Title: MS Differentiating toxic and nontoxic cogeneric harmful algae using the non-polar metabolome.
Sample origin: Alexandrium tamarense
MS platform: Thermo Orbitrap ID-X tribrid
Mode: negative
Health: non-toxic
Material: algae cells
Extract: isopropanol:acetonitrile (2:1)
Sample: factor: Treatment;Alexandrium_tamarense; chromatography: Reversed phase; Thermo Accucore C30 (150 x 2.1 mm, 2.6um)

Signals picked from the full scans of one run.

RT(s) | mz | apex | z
256 | 969.524 | 1.7e5 | 1
256 | 820.487 | 1.3e5 | -
256 | 248.961 | 1.2e5 | -
256 | 226.995 | 9.3e4 | -
256 | 533.043 | 7.7e4 | -
256 | 213.015 | 7.2e4 | -
256 | 949.497 | 1.2e5 | 1
256 | 702.492 | 1.1e5 | -
257 | 634.505 | 3.8e5 | 1
257 | 911.520 | 3.5e5 | 1
257 | 759.526 | 2.5e5 | 1
257 | 967.508 | 2.4e5 | 1
257 | 933.517 | 2.0e5 | 1
257 | 383.353 | 1.9e5 | 1
257 | 1550.086 | 1.9e5 | 1
257 | 999.534 | 1.4e5 | -
257 | 1043.561 | 1.3e5 | 1
257 | 1369.981 | 1.3e5 | 1
257 | 843.560 | 9.5e4 | -
257 | 810.537 | 9.2e4 | -
257 | 1397.974 | 8.6e4 | -
257 | 983.503 | 8.6e4 | -
257 | 401.005 | 7.8e4 | -
257 | 724.479 | 7.5e4 | -
257 | 369.035 | 7.4e4 | -
257 | 408.991 | 7.1e4 | -
257 | 821.467 | 3.5e5 | -
257 | 819.484 | 2.3e5 | -
257 | 589.450 | 1.9e5 | 1
257 | 814.532 | 1.3e5 | -
257 | 806.542 | 1.2e5 | 1
257 | 1057.576 | 9.6e4 | 1
258 | 630.477 | 2.2e5 | 1
258 | 345.104 | 2.0e5 | -
258 | 1287.733 | 1.9e5 | 1
258 | 922.551 | 1.9e5 | 1
258 | 1041.545 | 1.4e5 | 1
258 | 1566.966 | 8.5e4 | -
258 | 691.040 | 7.6e4 | -
258 | 649.552 | 1.1e5 | 1
258 | 1333.001 | 8.9e4 | 1
259 | 1423.053 | 1.6e5 | 1
259 | 844.535 | 8.9e4 | -
259 | 968.541 | 7.9e4 | -
259 | 197.808 | 1.2e5 | -
259 | 875.529 | 1.2e5 | 1
259 | 866.600 | 8.9e4 | 1
259 | 351.008 | 8.2e4 | -
260 | 1342.025 | 1.1e5 | 1
260 | 195.811 | 7.7e4 | -
261 | 806.484 | 2.0e5 | 1
261 | 828.540 | 1.5e5 | 1
261 | 823.558 | 9.7e4 | 1
261 | 172.830 | 8.6e4 | -
261 | 872.626 | 2.1e5 | 1
261 | 830.555 | 1.9e5 | 1
261 | 664.516 | 1.4e5 | -
261 | 874.471 | 7.3e4 | -
262 | 1383.016 | 2.8e5 | 1
262 | 785.542 | 1.6e5 | 1
262 | 170.833 | 9.9e4 | -
262 | 405.071 | 7.3e4 | -
262 | 933.539 | 4.0e5 | 1
262 | 675.568 | 1.7e5 | 1
262 | 986.558 | 1.3e5 | 1
262 | 660.521 | 9.7e4 | -
262 | 351.008 | 8.1e4 | -
262 | 868.503 | 7.8e4 | -
263 | 869.500 | 2.8e5 | 1
263 | 749.473 | 2.7e5 | 1
263 | 852.584 | 2.5e5 | 1
263 | 1498.006 | 2.3e5 | 1
263 | 774.495 | 1.8e5 | 1
263 | 248.961 | 1.5e5 | -
263 | 835.538 | 1.5e5 | 1
263 | 1000.537 | 1.2e5 | -
263 | 521.470 | 9.4e4 | -
263 | 483.454 | 9.1e4 | -
263 | 1497.010 | 8.3e4 | -
263 | 971.554 | 1.7e5 | 1
263 | 743.532 | 1.3e5 | -
263 | 1009.555 | 1.2e5 | 1
263 | 1525.009 | 8.2e4 | -
264 | 293.176 | 3.2e5 | -
264 | 719.452 | 2.2e5 | 1
264 | 590.504 | 1.7e5 | -
264 | 1409.032 | 1.2e5 | 1
264 | 832.499 | 9.6e4 | -
264 | 740.547 | 7.5e4 | -
264 | 341.145 | 7.1e4 | -
264 | 1027.566 | 4.0e5 | 1
264 | 764.512 | 3.0e5 | 1
264 | 1347.958 | 1.9e5 | 1
264 | 981.487 | 1.4e5 | 1
264 | 721.503 | 1.3e5 | 1
264 | 1355.000 | 1.3e5 | 1
264 | 1260.016 | 1.1e5 | 1
264 | 1197.912 | 1.0e5 | -
264 | 784.496 | 8.7e4 | -
264 | 821.534 | 7.5e4 | -
265 | 659.505 | 1.4e5 | -
265 | 583.038 | 1.1e5 | -
265 | 174.956 | 9.7e4 | -
265 | 1373.958 | 8.7e4 | 1
265 | 1028.887 | 8.6e4 | -
265 | 440.998 | 8.4e4 | -
265 | 1184.997 | 8.0e4 | -
266 | 1286.032 | 3.3e5 | 1
266 | 1185.994 | 2.2e5 | 1
266 | 772.522 | 1.4e5 | -
266 | 997.519 | 1.2e5 | 1
266 | 734.499 | 1.0e5 | -
266 | 770.480 | 1.0e5 | 1
266 | 1043.561 | 1.0e5 | 1
266 | 642.490 | 9.8e4 | -
266 | 614.496 | 9.5e4 | -
266 | 1204.952 | 9.3e4 | -
266 | 717.506 | 8.4e4 | -
266 | 294.179 | 7.6e4 | -
266 | 1007.612 | 7.5e4 | -
266 | 915.546 | 2.8e5 | 1
266 | 746.488 | 1.8e5 | 1
266 | 173.435 | 1.3e5 | -
266 | 731.522 | 1.2e5 | -
267 | 755.532 | 2.5e5 | 1
267 | 800.551 | 1.7e5 | -
267 | 636.277 | 9.7e4 | -
267 | 1437.067 | 8.8e4 | 1
267 | 640.515 | 8.6e4 | -
267 | 961.536 | 8.3e4 | -
267 | 336.993 | 8.2e4 | -
267 | 607.458 | 7.5e4 | -
267 | 1487.045 | 7.1e4 | -
267 | 749.525 | 2.0e5 | 1
267 | 774.479 | 7.3e4 | -
268 | 910.513 | 1.1e5 | -
268 | 1576.095 | 2.2e5 | 1
268 | 1288.039 | 1.5e5 | -
268 | 706.436 | 1.2e5 | -
268 | 1125.680 | 1.1e5 | -
268 | 686.468 | 8.1e4 | -
268 | 1714.054 | 7.4e4 | -
268 | 527.016 | 7.1e4 | -
269 | 837.529 | 3.8e5 | 1
269 | 1337.026 | 3.1e5 | 1
269 | 847.444 | 2.0e5 | -
269 | 688.425 | 1.7e5 | 1
269 | 871.465 | 1.6e5 | -
269 | 821.533 | 1.6e5 | 1
269 | 1039.596 | 1.3e5 | 1
269 | 1074.781 | 1.2e5 | -
269 | 689.547 | 1.1e5 | -
269 | 1570.058 | 1.0e5 | 1
269 | 173.436 | 9.6e4 | -
269 | 801.527 | 8.9e4 | 1
269 | 688.448 | 8.7e4 | -
269 | 1080.634 | 2.8e5 | 1
269 | 485.274 | 2.7e5 | -
269 | 231.932 | 2.1e5 | -
269 | 1213.985 | 2.1e5 | 1
269 | 909.509 | 1.9e5 | -
269 | 765.483 | 1.8e5 | 1
269 | 728.514 | 1.2e5 | -
269 | 977.497 | 1.0e5 | -
269 | 1216.985 | 9.8e4 | -
269 | 529.281 | 9.3e4 | -
270 | 923.554 | 1.4e5 | -
270 | 864.548 | 9.3e4 | -
270 | 439.252 | 9.3e4 | -
270 | 1001.550 | 7.8e4 | 1
270 | 811.464 | 7.5e4 | -
271 | 873.574 | 4.1e5 | 1
271 | 1067.633 | 3.0e5 | 1
271 | 963.586 | 2.7e5 | 1
271 | 703.563 | 2.1e5 | 1
271 | 689.511 | 1.2e5 | -
271 | 856.571 | 1.1e5 | -
271 | 479.352 | 1.1e5 | -
271 | 1386.010 | 1.1e5 | 1
271 | 1371.029 | 1.1e5 | 1
271 | 522.363 | 1.0e5 | -
271 | 842.580 | 8.1e4 | -
271 | 737.498 | 7.9e4 | -
271 | 967.634 | 7.1e4 | -
271 | 1027.566 | 3.2e5 | 1
271 | 771.451 | 2.2e5 | 1
271 | 1601.162 | 1.9e5 | 1
271 | 523.359 | 1.6e5 | -
271 | 505.352 | 1.5e5 | -
271 | 1393.996 | 1.4e5 | -
271 | 799.530 | 1.3e5 | -
271 | 159.975 | 1.2e5 | -
271 | 674.464 | 1.2e5 | -
271 | 549.359 | 1.0e5 | -
271 | 368.999 | 9.4e4 | -
271 | 992.583 | 9.0e4 | -
271 | 843.561 | 9.0e4 | 1
271 | 991.581 | 7.9e4 | -
271 | 156.981 | 7.1e4 | -
272 | 933.539 | 3.5e5 | 1
272 | 679.432 | 3.3e5 | 1
272 | 579.510 | 2.0e5 | 1
272 | 1462.135 | 7.8e4 | -
272 | 631.458 | 1.9e5 | 1
272 | 1120.666 | 1.4e5 | 1
272 | 1269.950 | 1.2e5 | 1
272 | 1485.102 | 1.0e5 | 1
273 | 293.176 | 3.0e5 | -
273 | 704.547 | 7.1e4 | 1
273 | 1099.273 | 4.1e5 | 1
273 | 1297.942 | 2.0e5 | 1
273 | 674.468 | 1.4e5 | -
273 | 971.555 | 1.3e5 | -
273 | 1008.601 | 1.2e5 | 1
273 | 862.597 | 1.2e5 | 1
273 | 639.484 | 8.4e4 | -
273 | 1271.926 | 7.0e4 | 1
274 | 840.582 | 2.5e5 | 1
274 | 641.024 | 8.5e4 | -
274 | 401.005 | 7.1e4 | -
274 | 788.545 | 1.4e5 | 1
274 | 815.514 | 1.2e5 | 1
274 | 1123.730 | 1.0e5 | 1
274 | 1005.523 | 7.1e4 | 1
275 | 566.478 | 2.0e5 | 1
275 | 965.492 | 8.1e4 | 1
276 | 769.468 | 1.7e5 | 1
276 | 690.492 | 2.6e5 | 1
276 | 909.517 | 1.6e5 | 1
276 | 800.589 | 1.4e5 | 1
276 | 576.499 | 1.2e5 | -
276 | 790.532 | 1.2e5 | -
277 | 612.476 | 2.0e5 | 1
277 | 1502.086 | 8.3e4 | 1
277 | 351.008 | 7.3e4 | -
277 | 887.520 | 3.0e5 | 1
277 | 967.508 | 1.5e5 | -
277 | 1003.619 | 1.0e5 | 1
277 | 368.999 | 9.4e4 | -
277 | 1840.192 | 7.1e4 | -
278 | 736.483 | 1.8e5 | 1
278 | 798.610 | 1.8e5 | 1
278 | 824.626 | 1.3e5 | 1
278 | 949.534 | 1.2e5 | 1
278 | 1201.618 | 8.8e4 | -
278 | 467.448 | 7.9e4 | -
278 | 415.001 | 7.7e4 | -
278 | 844.571 | 3.2e5 | 1
278 | 1132.627 | 3.0e5 | 1
278 | 727.496 | 2.5e5 | 1
278 | 605.526 | 1.7e5 | 1
278 | 830.564 | 1.2e5 | 1
279 | 833.579 | 3.4e5 | 1
279 | 842.555 | 2.0e5 | 1
279 | 969.524 | 1.9e5 | 1
279 | 968.511 | 1.1e5 | -
279 | 1114.658 | 7.9e4 | -
279 | 703.496 | 1.4e5 | 1
279 | 341.145 | 7.2e4 | -
280 | 803.528 | 1.4e5 | 1
280 | 702.508 | 1.0e5 | -
280 | 728.524 | 9.4e4 | -
281 | 666.531 | 2.6e5 | 1
281 | 1094.650 | 2.6e5 | 1
281 | 604.520 | 1.4e5 | -
281 | 338.988 | 7.7e4 | -
281 | 788.495 | 1.2e5 | -
281 | 748.446 | 9.2e4 | 1
281 | 719.518 | 8.9e4 | -
282 | 798.512 | 1.3e5 | 1
282 | 748.515 | 8.7e4 | 1
282 | 760.504 | 2.8e5 | -
282 | 703.527 | 2.2e5 | 1
282 | 1656.163 | 2.1e5 | 1
282 | 692.547 | 1.2e5 | -
282 | 738.417 | 1.0e5 | -
282 | 1699.176 | 8.6e4 | -
282 | 463.023 | 7.2e4 | -
283 | 1242.016 | 3.4e5 | 1
283 | 784.496 | 1.8e5 | 1
283 | 745.537 | 1.7e5 | 1
283 | 689.584 | 1.2e5 | -
283 | 1817.549 | 9.8e4 | 1
283 | 896.699 | 9.1e4 | -
283 | 1206.035 | 8.7e4 | -
283 | 1678.145 | 7.5e4 | -
283 | 1320.032 | 7.3e4 | 1
283 | 1074.621 | 2.6e5 | 1
283 | 780.521 | 1.3e5 | 1
283 | 1213.028 | 1.2e5 | -
283 | 731.522 | 1.1e5 | 1
283 | 998.558 | 8.4e4 | -
283 | 1168.953 | 7.6e4 | -
284 | 951.513 | 3.8e5 | 1
284 | 600.453 | 3.6e5 | -
284 | 761.507 | 1.4e5 | -
284 | 673.520 | 1.3e5 | -
284 | 1097.879 | 1.3e5 | -
284 | 656.506 | 1.1e5 | -
284 | 628.512 | 9.3e4 | -
284 | 1142.609 | 9.0e4 | -
284 | 630.507 | 9.8e4 | 1
284 | 452.998 | 7.9e4 | -
284 | 1612.135 | 7.1e4 | 1
285 | 669.436 | 2.8e5 | 1
285 | 173.435 | 1.1e5 | -
285 | 733.574 | 9.4e4 | -
285 | 1076.600 | 8.5e4 | -
285 | 547.022 | 8.4e4 | -
285 | 1051.585 | 8.1e4 | -
285 | 533.006 | 7.9e4 | -
286 | 1391.073 | 1.1e5 | 1
286 | 997.555 | 9.2e4 | -
286 | 213.015 | 7.6e4 | -
286 | 368.998 | 7.5e4 | -
286 | 345.104 | 1.8e5 | -
286 | 1022.628 | 1.6e5 | 1
286 | 658.508 | 1.3e5 | -
286 | 769.547 | 1.1e5 | 1
286 | 804.576 | 8.1e4 | -
286 | 417.017 | 8.0e4 | -
286 | 401.042 | 7.3e4 | -
286 | 1025.550 | 7.2e4 | 1
287 | 1007.612 | 3.2e5 | -
287 | 844.595 | 2.6e5 | -
287 | 1161.976 | 2.2e5 | 1
287 | 514.460 | 2.1e5 | -
287 | 939.911 | 1.1e5 | -
287 | 823.482 | 1.0e5 | 1
287 | 383.014 | 9.2e4 | -
287 | 1240.020 | 8.1e4 | -
287 | 1050.582 | 7.5e4 | -
287 | 867.545 | 3.7e5 | 1
287 | 565.456 | 3.6e5 | 1
287 | 924.657 | 3.0e5 | 1
287 | 709.505 | 2.7e5 | 1
287 | 699.476 | 2.1e5 | -
287 | 835.538 | 2.0e5 | 1
287 | 789.529 | 1.9e5 | 1
287 | 1241.024 | 1.1e5 | -
287 | 529.031 | 8.0e4 | -
287 | 745.647 | 7.1e4 | -
288 | 752.515 | 2.3e5 | -
288 | 990.602 | 1.7e5 | 1
288 | 627.464 | 1.4e5 | -
288 | 686.477 | 1.2e5 | 1
288 | 754.464 | 8.9e4 | -
288 | 855.537 | 3.7e5 | 1
288 | 917.544 | 3.0e5 | 1
288 | 676.484 | 2.9e5 | -
288 | 631.542 | 1.7e5 | 1
288 | 745.468 | 1.7e5 | 1
288 | 684.524 | 1.6e5 | 1
288 | 975.955 | 1.4e5 | 1
288 | 923.525 | 1.3e5 | 1
288 | 821.499 | 1.1e5 | -
288 | 529.427 | 1.0e5 | -
288 | 305.023 | 1.0e5 | -
288 | 856.579 | 9.5e4 | 1
288 | 401.005 | 8.5e4 | -
289 | 1124.660 | 3.6e5 | 1
289 | 797.521 | 8.6e4 | -
289 | 703.496 | 1.3e5 | -
289 | 967.508 | 1.2e5 | -
289 | 820.317 | 8.9e4 | -
290 | 704.508 | 2.8e5 | 1
290 | 351.008 | 9.4e4 | -
290 | 1067.647 | 9.0e4 | 1
290 | 513.457 | 8.9e4 | -
290 | 626.492 | 8.6e4 | -
290 | 619.019 | 8.3e4 | -
290 | 176.998 | 7.5e4 | -
290 | 911.514 | 7.5e4 | -
290 | 633.035 | 7.5e4 | -
291 | 791.652 | 3.8e5 | 1
291 | 248.961 | 2.5e5 | -
291 | 637.461 | 1.7e5 | 1
291 | 591.471 | 1.0e5 | -
291 | 505.011 | 9.9e4 | -
291 | 566.478 | 9.8e4 | -
291 | 561.036 | 8.1e4 | -
291 | 368.999 | 8.6e4 | -
292 | 950.673 | 1.1e5 | 1
292 | 750.498 | 8.2e4 | -
293 | 212.911 | 1.2e5 | -
293 | 1035.643 | 1.1e5 | -
293 | 821.546 | 8.1e4 | -
293 | 565.011 | 7.9e4 | -
293 | 593.082 | 7.5e4 | -
293 | 449.023 | 7.5e4 | -
293 | 903.582 | 9.6e4 | 1
293 | 353.004 | 8.4e4 | -
294 | 469.030 | 1.1e5 | -
294 | 273.017 | 1.1e5 | -
294 | 391.001 | 1.4e5 | -
294 | 830.556 | 1.2e5 | 1
294 | 194.989 | 8.9e4 | -
296 | 1013.550 | 3.6e5 | 1
296 | 995.539 | 1.2e5 | -
296 | 750.529 | 9.7e4 | -
